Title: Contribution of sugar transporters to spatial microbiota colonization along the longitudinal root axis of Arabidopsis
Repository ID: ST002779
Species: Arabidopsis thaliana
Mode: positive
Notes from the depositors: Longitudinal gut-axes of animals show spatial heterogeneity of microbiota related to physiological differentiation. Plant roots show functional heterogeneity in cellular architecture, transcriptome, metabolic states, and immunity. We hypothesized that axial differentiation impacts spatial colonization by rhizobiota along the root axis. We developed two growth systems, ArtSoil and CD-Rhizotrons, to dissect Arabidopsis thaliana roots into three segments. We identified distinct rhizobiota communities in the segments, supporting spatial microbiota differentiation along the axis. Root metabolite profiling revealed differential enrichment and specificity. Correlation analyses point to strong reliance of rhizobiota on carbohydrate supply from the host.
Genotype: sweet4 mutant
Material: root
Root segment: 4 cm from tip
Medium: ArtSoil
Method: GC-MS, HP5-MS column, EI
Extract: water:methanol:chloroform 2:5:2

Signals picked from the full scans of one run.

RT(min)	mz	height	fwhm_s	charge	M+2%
11.29	84.1	4.2e4	2	-	-
11.33	174.1	2.8e5	2	1	9
11.33	86.0	1.9e4	2	-	-
11.33	304.2	9.0e4	2	1	15
11.39	97.1	4.3e4	2	1	19
11.39	173.1	5.9e4	2	1	7
11.39	155.1	4.6e4	2	-	-
11.39	117.0	3.1e4	2	1	10
11.39	229.2	2.2e4	2	1	-
11.39	159.1	2.1e4	2	1	7
11.39	245.1	2.0e4	2	1	8
11.39	157.1	1.8e4	2	1	-
11.39	231.1	1.8e4	2	1	7
11.40	314.1	2.0e4	2	1	15
11.46	73.1	8.1e4	3	1	-
11.46	263.2	4.7e5	2	1	6
11.46	278.2	7.7e4	2	1	6
11.51	239.0	2.1e4	1	1	11
11.62	221.1	2.2e4	2	1	15
11.79	383.2	2.5e4	2	1	11
11.79	363.1	2.3e4	2	1	7
11.80	148.1	2.2e5	2	1	-
11.80	174.1	9.9e4	2	1	4
11.80	133.1	1.8e4	2	-	-
11.93	159.1	3.1e4	2	1	10
11.93	117.0	2.1e4	2	-	-
11.94	306.2	2.2e4	2	1	15
11.94	205.1	2.0e4	2	1	-
12.04	342.1	3.3e4	1	1	16
12.04	239.0	2.5e4	1	1	10
12.13	142.1	1.8e4	1	-	-
12.18	246.1	4.0e5	2	1	9
12.18	73.1	1.1e5	2	1	-
12.18	128.1	7.5e4	2	-	-
12.18	156.1	6.2e4	2	1	15
12.18	230.1	4.0e4	2	1	12
12.18	348.1	3.1e4	2	1	14
12.18	84.0	2.3e4	2	-	-
12.18	129.1	1.9e4	2	-	-
12.18	218.1	1.8e4	2	-	-
12.28	218.1	4.3e4	2	1	10
12.28	192.1	2.8e4	2	1	6
12.28	61.0	2.7e4	2	-	-
12.28	96.1	4.2e4	2	-	-
12.50	355.1	3.4e4	2	1	25
12.67	73.1	1.4e5	2	-	-
12.67	231.1	1.1e5	2	1	10
12.67	116.1	1.0e5	2	-	-
12.67	132.1	5.9e4	2	-	-
12.67	188.1	5.3e4	2	1	18
12.67	141.1	5.1e4	2	1	10
12.67	117.1	2.8e4	2	-	-
12.67	131.0	2.7e4	2	-	-
12.67	218.1	2.4e4	2	-	-
12.67	202.0	2.0e4	2	-	-
12.67	100.0	1.9e4	2	-	-
12.67	74.1	1.8e4	2	-	-
12.82	217.1	1.8e4	2	1	12
12.86	173.1	4.6e4	2	1	8
12.86	156.1	3.1e4	2	-	-
12.86	155.1	2.8e4	2	-	-
12.90	268.1	2.6e4	2	1	12
12.90	199.1	3.3e4	1	1	6
12.91	277.2	2.6e4	2	1	10
12.97	84.1	2.7e4	2	-	-
12.97	156.1	2.0e4	2	1	9
13.02	100.1	1.6e5	2	1	-
13.02	113.1	4.5e4	2	-	-
13.02	114.1	3.8e4	2	1	-
13.04	217.1	1.2e5	1	1	9
13.04	204.1	1.2e5	2	1	10
13.04	73.1	1.1e5	2	1	-
13.04	333.2	3.1e4	1	1	16
13.04	191.1	2.4e4	2	1	10
13.04	129.0	2.0e4	2	-	-
13.04	189.0	1.8e4	2	-	-
13.26	217.1	2.3e5	2	1	11
13.26	73.1	1.6e5	2	1	-
13.26	205.1	1.2e5	2	1	12
13.26	319.1	1.1e5	2	1	15
13.26	103.1	8.4e4	2	1	7
13.26	307.1	7.0e4	2	1	15
13.26	129.1	6.2e4	2	-	-
13.26	189.1	4.6e4	2	1	-
13.26	204.1	4.3e4	2	-	-
13.26	117.0	3.6e4	2	-	-
13.26	203.1	2.5e4	2	-	-
13.26	277.1	2.1e4	2	-	-
13.26	191.1	2.1e4	2	1	12
13.26	133.0	2.1e4	2	-	-
13.26	243.1	2.0e4	2	1	16
13.26	332.1	1.8e4	2	1	17
13.26	130.0	1.9e4	2	-	-
13.27	101.0	2.8e4	2	-	-
13.27	186.1	1.2e5	2	1	-
13.27	155.0	1.1e5	2	1	-
13.27	128.0	6.8e4	2	-	-
13.27	171.0	4.3e4	2	1	4
13.27	146.1	3.5e4	2	-	-
13.27	127.0	2.3e4	3	-	-
13.27	77.0	1.9e4	3	-	-
13.42	117.1	2.2e4	2	1	10
13.52	333.1	3.9e4	2	-	-
13.52	292.1	3.5e4	2	-	-
13.52	217.1	6.5e4	2	-	-
13.52	103.0	2.6e4	2	1	-
13.52	394.2	1.8e4	2	1	20
13.52	205.1	5.6e4	2	1	18
13.53	299.1	3.9e4	2	1	-
13.53	357.1	3.8e4	2	1	17
13.56	156.1	6.6e5	2	1	5
13.56	73.1	2.9e5	2	-	-
13.56	155.1	2.9e5	2	-	-
13.56	245.1	2.1e5	2	1	10
13.56	75.0	9.8e4	3	1	-
13.56	203.1	8.4e4	2	-	-
13.56	347.2	5.5e4	2	1	17
13.56	131.0	5.5e4	2	-	-
13.56	128.1	5.0e4	2	-	-
13.56	74.1	3.9e4	2	-	-
13.56	229.1	3.8e4	2	-	-
13.56	145.1	3.4e4	2	-	-
13.56	149.0	3.2e4	5	1	-
13.56	126.1	3.0e4	2	-	-
13.56	227.1	2.8e4	2	-	-
13.56	100.0	2.6e4	2	-	-
13.56	114.1	2.5e4	2	-	-
13.56	139.1	2.4e4	2	-	-
13.56	204.1	2.3e4	2	-	-
13.56	301.2	2.2e4	2	1	17
13.56	230.1	2.1e4	2	-	-
13.56	273.1	1.9e4	2	1	14
13.56	116.0	1.9e4	2	-	-
13.56	142.1	1.8e4	2	-	-
13.56	130.0	1.8e4	2	-	-
13.56	115.0	1.8e4	2	-	-
13.56	133.0	2.7e4	2	-	-
13.56	362.2	2.0e4	2	1	17
13.56	257.1	2.0e4	2	-	-
13.56	129.1	1.9e4	2	-	-
13.57	232.1	3.7e4	2	1	10
13.58	217.1	3.3e5	1	1	11
13.58	450.2	3.1e4	1	1	20
13.58	191.1	2.1e4	1	1	13
13.58	305.1	2.0e4	1	1	-
13.62	292.1	2.2e4	2	1	15
13.75	292.1	4.0e4	2	1	16
13.75	217.1	2.1e4	2	-	-
13.89	221.1	2.0e4	2	1	13
13.89	429.1	3.5e4	2	1	-
13.89	355.1	2.0e4	2	1	28
13.97	204.1	4.5e4	1	1	10
13.97	191.1	2.2e4	2	1	12
14.01	273.1	1.1e5	2	1	11
14.01	73.1	7.0e4	4	-	-
14.01	347.1	2.8e4	2	1	20
14.01	363.1	2.4e4	2	1	16
14.01	375.1	2.5e4	2	1	17
14.08	285.2	2.4e4	2	1	7
14.08	258.2	2.0e4	2	1	7
14.09	117.0	2.4e4	4	-	-
14.10	217.1	1.8e4	2	-	-
14.28	157.0	3.9e4	2	1	7
14.28	316.1	3.5e4	2	1	13
14.29	73.1	9.3e4	3	1	-
14.29	173.0	5.3e4	2	1	9
14.29	290.1	1.8e4	2	1	14
14.32	245.1	4.7e4	3	1	-
14.44	228.1	2.5e4	2	1	8
14.53	103.0	2.9e4	2	1	-
14.53	307.2	2.9e4	2	1	15
14.58	205.1	5.1e4	2	1	-
14.58	219.1	2.4e4	2	-	-
14.59	275.1	3.2e4	2	1	25
14.59	292.1	2.5e4	2	1	14
14.59	247.1	2.2e4	2	1	10
14.59	305.1	1.8e4	2	1	-
14.59	217.1	6.8e4	3	1	-
14.59	103.0	2.7e4	3	1	-
14.59	157.0	1.9e4	2	-	-
14.59	131.0	2.6e4	2	-	-
14.59	133.0	2.2e4	2	-	-
14.60	331.1	4.0e5	1	1	16
14.60	73.1	3.1e5	2	1	-
14.60	188.1	1.4e5	2	-	-
14.60	187.1	1.0e5	2	-	-
14.60	243.1	8.7e4	2	1	27
14.60	189.1	7.7e4	2	-	-
14.60	100.0	7.5e4	2	-	-
14.60	201.1	5.5e4	2	-	-
14.60	261.1	5.5e4	2	1	14
14.60	171.1	4.0e4	2	-	-
14.60	146.1	3.8e4	2	-	-
14.60	173.0	3.1e4	2	-	-
14.60	330.1	2.9e4	1	-	-
14.60	130.0	2.3e4	2	-	-
14.60	190.1	2.1e4	2	-	-
14.60	258.1	2.0e4	2	-	-
14.60	172.1	2.0e4	2	-	-
14.60	174.0	1.9e4	2	-	-
